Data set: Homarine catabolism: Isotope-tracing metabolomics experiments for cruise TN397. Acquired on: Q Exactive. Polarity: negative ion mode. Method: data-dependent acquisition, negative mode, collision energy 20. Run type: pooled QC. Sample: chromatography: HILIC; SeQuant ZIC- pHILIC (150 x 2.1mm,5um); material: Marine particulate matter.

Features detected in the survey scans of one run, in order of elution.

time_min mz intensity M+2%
18.45 115.075 2.3e5 -
18.45 116.927 2.2e5 -
18.45 121.029 1.5e5 -
18.45 80.964 3.0e5 -
18.46 96.959 3.1e5 -
18.46 61.001 1.1e5 -
18.49 107.035 5.7e5 -
18.49 132.056 3.3e5 -
18.49 145.051 2.0e5 -
18.49 76.987 2.0e5 -
18.49 105.045 2.0e5 -
18.49 122.035 1.9e5 -
18.49 148.051 1.8e5 -
18.49 66.008 1.4e5 -
18.49 131.035 1.1e5 -
18.50 61.017 2.9e5 -
18.50 80.964 2.8e5 -
18.51 76.990 3.1e5 -
18.51 90.009 1.4e5 -
18.53 76.990 3.0e5 -
18.53 115.075 2.0e5 -
18.56 76.990 3.1e5 -
18.56 91.021 1.5e5 -
18.58 61.017 3.5e5 -
18.58 115.075 1.9e5 -
18.58 61.115 1.2e5 -
18.58 61.017 3.1e5 -
18.62 92.959 1.3e5 -
18.63 115.075 2.1e5 -
18.64 75.993 3.0e5 -
18.64 61.017 1.8e5 -
18.64 61.016 1.9e5 -
18.65 122.035 4.0e5 -
18.65 107.024 2.7e5 -
18.65 93.008 2.5e5 -
18.65 121.040 1.6e5 -
18.65 138.066 1.2e5 -
18.65 105.045 3.4e5 -
18.65 108.019 2.3e5 -
18.66 118.941 2.1e5 -
18.67 145.051 6.1e5 -
18.67 82.040 5.7e5 -
18.67 120.056 4.9e5 -
18.67 131.035 4.3e5 28
18.67 107.024 3.6e5 -
18.67 118.040 3.4e5 -
18.67 97.040 3.3e5 -
18.67 108.019 2.7e5 -
18.67 121.040 2.4e5 -
18.67 159.067 2.4e5 -
18.67 171.067 2.1e5 -
18.67 147.067 2.0e5 -
18.67 125.035 1.9e5 -
18.67 138.066 1.8e5 -
18.67 96.056 1.6e5 -
18.67 189.078 1.5e5 -
18.67 186.078 1.4e5 -
18.67 84.019 1.4e5 -
18.67 108.056 1.3e5 -
18.67 160.051 1.2e5 -
18.67 146.035 1.2e5 -
18.67 146.071 1.2e5 -
18.68 61.115 1.6e5 -
18.68 119.024 1.5e5 -
18.69 61.017 4.8e5 -
18.69 163.062 3.3e5 -
18.69 133.051 3.1e5 -
18.69 93.008 3.8e5 -
18.69 97.040 2.8e5 -
18.70 76.987 4.8e5 -
18.70 61.017 4.2e5 -
18.70 76.990 3.1e5 -
18.71 98.966 3.9e5 -
18.71 80.964 3.7e5 -
18.72 116.024 1.7e5 -
18.73 105.045 5.7e5 -
18.73 122.035 5.4e5 -
18.73 148.051 4.8e5 -
18.73 130.040 3.9e5 -
18.73 90.009 3.8e5 -
18.73 121.051 3.7e5 -
18.73 110.035 3.6e5 -
18.73 107.043 3.3e5 -
18.73 157.051 2.7e5 -
18.73 111.019 1.8e5 -
18.73 89.013 1.7e5 -
18.73 94.029 1.6e5 -
18.73 144.056 1.3e5 -
18.73 172.062 1.1e5 -
18.73 66.008 3.9e5 -
18.73 98.024 2.7e5 -
18.73 76.003 1.7e5 -
18.73 152.046 1.3e5 -
18.74 99.019 2.9e5 -
18.74 69.008 1.8e5 -
18.74 61.001 1.5e5 -
18.74 177.078 1.4e5 -
18.74 96.008 1.3e5 -
18.74 161.046 1.3e5 -
18.74 187.062 1.2e5 -
18.75 61.016 3.0e5 -
18.75 75.008 2.2e5 -
18.76 82.040 5.6e5 -
18.76 134.035 4.2e5 -
18.76 93.008 3.9e5 -
18.76 121.051 3.5e5 -
18.76 150.066 3.0e5 -
18.76 121.040 2.4e5 -
18.76 175.062 2.0e5 -
18.76 114.019 1.4e5 -
18.76 82.029 6.2e5 -
18.76 98.024 2.9e5 -
18.76 61.001 2.7e5 -
18.76 96.959 2.2e5 -
18.76 78.958 1.3e5 -
18.77 118.941 6.9e5 -
18.77 61.017 4.7e5 -
18.77 97.040 3.3e5 -
18.77 162.067 1.8e5 -
18.77 67.029 1.6e5 -
18.77 113.035 1.3e5 -
18.77 81.045 6.2e5 4
18.77 136.051 5.3e5 -
18.77 105.045 4.7e5 -
18.77 86.024 4.6e5 -
18.77 123.055 3.8e5 -
18.77 124.051 3.6e5 -
18.77 107.024 3.5e5 -
18.77 107.043 3.1e5 -
18.77 74.024 2.9e5 -
18.77 111.055 2.9e5 -
18.77 65.997 2.3e5 -
18.77 149.046 1.8e5 -
18.77 137.035 1.5e5 -
18.77 95.024 4.4e5 -
18.78 76.987 6.5e5 -
18.78 73.016 2.4e5 -
18.78 87.008 1.5e5 -
18.79 61.115 1.6e5 -
18.79 158.925 3.9e5 -
18.79 93.033 1.7e5 -
18.80 80.964 4.3e5 -
18.81 87.008 1.6e5 -
18.81 82.040 4.7e5 -
18.81 122.035 3.9e5 -
18.83 96.959 2.5e5 -
18.85 76.987 4.1e5 -
18.85 82.040 4.9e5 -
18.85 99.019 2.1e5 -
18.86 132.056 6.0e5 -
18.86 61.016 2.5e5 -
18.86 80.964 3.9e5 -
18.87 115.075 2.1e5 -
18.87 61.115 1.4e5 -
18.88 76.990 3.1e5 -
18.90 122.035 2.5e5 -
18.90 132.056 3.3e5 -
18.90 134.981 1.2e5 -
18.92 61.017 3.1e5 -
18.93 61.115 1.2e5 -
18.93 76.990 3.1e5 -
18.93 61.001 1.5e5 -
18.93 81.045 3.4e5 -
18.94 122.035 2.7e5 -
18.94 76.987 2.7e5 -
18.94 66.008 1.8e5 -
18.95 76.990 3.1e5 -
18.95 87.008 1.5e5 -
18.97 132.056 4.2e5 -
18.97 82.029 3.9e5 -
18.97 81.045 3.3e5 -
18.97 98.024 2.2e5 -
18.98 86.024 2.9e5 -
18.98 87.044 1.7e5 -
18.99 96.959 2.1e5 -
19.01 96.959 2.2e5 -
19.01 61.016 4.1e5 -
19.02 122.035 2.2e5 -
19.02 80.964 3.5e5 -
19.02 82.029 3.2e5 -
19.02 61.017 2.7e5 -
19.04 76.990 3.2e5 -
19.05 122.035 3.1e5 -
19.05 82.029 2.9e5 -
19.05 107.043 2.1e5 -
19.06 61.017 2.6e5 -
19.06 82.040 4.0e5 -
19.06 80.964 3.4e5 -
19.06 61.000 2.2e5 -
19.06 91.021 1.5e5 -
19.07 132.056 5.4e5 -
19.07 82.029 3.8e5 -
19.07 81.045 3.2e5 -
19.07 122.035 3.0e5 -
19.07 86.024 3.0e5 -
19.07 95.024 2.6e5 -
19.07 123.055 2.6e5 -
19.07 115.075 2.3e5 -
19.07 65.997 1.3e5 -
19.08 81.045 4.0e5 -
19.09 80.964 3.2e5 -
19.09 76.987 2.7e5 -
19.10 82.029 3.3e5 -
19.12 80.964 3.4e5 -
19.12 76.990 3.1e5 -
19.12 87.044 2.0e5 -
19.12 116.927 1.7e5 -
19.13 61.115 1.3e5 -
19.14 76.987 3.2e5 -
19.15 132.056 5.3e5 -
19.15 82.040 3.9e5 -
19.15 105.045 3.1e5 -
19.15 122.035 3.1e5 5
19.15 95.024 3.0e5 -
19.15 81.045 2.9e5 -
19.15 61.017 2.8e5 -
19.15 98.024 2.4e5 -
19.15 107.043 2.0e5 -
19.15 108.019 1.7e5 -
19.15 90.009 2.3e5 -
19.15 123.055 2.3e5 -
19.15 93.033 1.7e5 -
19.16 74.024 2.1e5 -
19.17 61.017 4.0e5 -
19.17 61.002 1.1e5 -
19.18 61.017 2.7e5 -
19.18 61.115 1.2e5 -
19.20 91.021 1.6e5 -
19.20 87.044 1.9e5 -
19.20 61.001 1.1e5 -
19.21 82.040 4.2e5 -
19.21 81.045 4.0e5 -
19.21 122.035 3.2e5 -
19.21 66.008 2.9e5 -
19.21 76.987 2.6e5 -
19.21 98.966 2.4e5 -
19.21 65.997 1.9e5 -
19.22 80.964 3.4e5 -
19.22 96.959 2.4e5 -
19.25 76.990 3.3e5 -
19.26 98.966 2.6e5 -
19.27 81.045 3.5e5 -
19.27 76.987 3.2e5 -
19.27 95.024 2.7e5 -
19.27 123.055 2.2e5 -
19.28 82.029 4.1e5 -
19.28 122.035 2.8e5 -
19.28 80.964 3.1e5 -
19.29 132.983 4.4e5 -
19.30 61.017 2.9e5 -
19.30 98.966 2.5e5 -
19.30 122.035 2.0e5 -
19.31 61.017 4.8e5 -
19.31 116.927 1.4e5 -
19.33 80.964 3.2e5 -
19.33 121.028 1.3e5 -
19.34 116.927 1.5e5 -
19.34 82.029 4.0e5 -
19.35 82.040 4.3e5 -
19.35 76.987 2.8e5 -
19.35 95.024 2.7e5 -
19.35 96.959 2.0e5 -
19.36 61.017 3.8e5 -
19.36 132.056 4.7e5 -
19.36 98.966 2.5e5 -
19.36 61.115 1.3e5 -
19.36 75.993 2.9e5 -
19.36 105.045 2.9e5 -
19.36 87.044 2.0e5 -
19.38 82.029 3.6e5 -
19.38 122.035 2.9e5 -
19.39 87.008 1.4e5 -
19.40 61.017 3.4e5 -
19.40 61.115 1.3e5 -
19.42 122.035 3.0e5 -
19.42 61.017 5.2e5 -
19.43 132.056 4.5e5 -
19.43 90.009 2.0e5 -
19.43 76.987 1.7e5 -
19.43 157.051 1.7e5 -
19.43 147.067 1.1e5 -
19.43 75.993 3.0e5 -
19.47 61.001 1.5e5 -
19.48 122.035 3.1e5 -
19.48 157.051 1.5e5 -
19.48 81.045 3.1e5 -
19.48 76.987 2.5e5 -
19.48 98.024 2.1e5 -
19.48 66.008 2.0e5 -
19.49 80.964 3.1e5 -
19.49 135.944 2.6e5 -
19.49 116.927 1.5e5 -
19.50 61.017 2.7e5 -
19.50 61.017 2.2e5 -
19.51 137.940 1.1e5 -
19.52 136.939 1.1e5 -
19.55 82.040 3.4e5 -
19.55 80.964 3.2e5 -
19.56 96.959 2.2e5 -
19.57 87.044 1.9e5 -
19.57 121.028 1.1e5 -
19.58 81.045 3.1e5 -
19.58 98.024 2.3e5 -
19.58 90.009 1.6e5 -
19.59 82.029 3.1e5 -
19.59 98.966 2.4e5 -
19.59 76.987 3.4e5 -
19.60 132.056 5.1e5 -
19.60 82.040 3.8e5 -
19.60 145.051 3.5e5 -
19.60 122.035 3.4e5 -
19.60 136.051 3.1e5 -
19.60 105.045 2.7e5 -
19.60 123.055 2.2e5 -
19.60 118.040 2.1e5 -
19.60 163.062 2.1e5 -
19.60 93.008 2.1e5 -
19.60 108.019 1.7e5 -
19.60 159.067 1.4e5 -
19.60 65.997 1.3e5 -
19.60 125.035 1.3e5 -
19.60 147.067 1.1e5 -
19.60 61.017 3.0e5 -
19.61 61.017 2.8e5 -
19.61 131.035 2.6e5 -
19.62 76.990 3.0e5 -
19.63 61.017 3.0e5 -
19.63 122.035 1.6e5 -
19.64 61.115 1.5e5 -
19.65 81.045 3.0e5 -
19.65 122.035 2.7e5 -
19.65 95.024 2.2e5 -
19.67 61.017 2.7e5 -
19.67 82.029 3.3e5 -
19.69 132.983 4.3e5 -
19.69 132.056 3.8e5 -
19.69 76.990 3.1e5 -
19.69 61.017 2.7e5 -
19.70 87.008 1.4e5 -
19.70 66.008 1.7e5 -
19.71 80.964 3.4e5 -
19.71 61.001 2.2e5 -
19.72 122.035 2.1e5 -
19.73 61.017 2.9e5 -
19.76 61.017 3.3e5 -
19.76 132.056 4.5e5 -
19.76 76.990 3.3e5 -
19.76 105.045 2.8e5 -
19.76 122.035 2.4e5 -
19.76 133.051 1.7e5 -
19.77 87.008 1.4e5 -
19.78 122.035 2.8e5 -
19.78 91.021 1.8e5 -
19.80 76.987 2.7e5 -
19.81 61.001 1.2e5 -
19.82 82.040 3.8e5 -
19.82 82.029 3.5e5 -
19.82 80.964 3.1e5 -
19.82 81.045 3.0e5 -
19.82 122.035 2.8e5 -
19.82 66.008 1.9e5 -
19.82 76.987 1.6e5 -
19.83 121.028 1.4e5 -
19.83 61.115 1.3e5 -
19.86 82.029 3.2e5 -
19.86 122.035 2.5e5 -
19.86 162.067 1.1e5 -
19.87 80.964 3.2e5 -
19.87 61.001 1.1e5 -
19.89 76.987 1.9e5 -
19.91 61.017 2.7e5 -
19.91 173.104 1.8e5 -
19.93 91.021 1.6e5 -
19.95 61.001 1.3e5 -
19.95 61.017 3.9e5 -
19.95 61.017 2.2e5 -
19.97 132.056 5.1e5 -
19.97 122.035 3.2e5 -
19.97 90.009 2.2e5 -
19.97 175.062 1.4e5 -
19.97 76.987 1.8e5 -
19.97 66.008 1.5e5 -
19.97 61.115 1.3e5 -
19.99 82.040 3.3e5 -
19.99 61.017 3.2e5 -
19.99 87.044 1.9e5 -
20.01 61.115 1.2e5 -
20.01 91.021 1.8e5 -
20.02 92.959 1.4e5 -
20.03 105.045 3.1e5 -
20.03 90.009 2.3e5 -
20.03 61.017 2.7e5 -
20.03 110.043 1.1e5 -
20.04 136.051 6.3e5 -
20.04 122.035 6.2e5 5
20.04 82.029 6.2e5 16
20.04 148.051 6.0e5 -
20.04 145.051 5.9e5 8
20.04 81.045 5.4e5 4
20.04 76.987 5.4e5 -
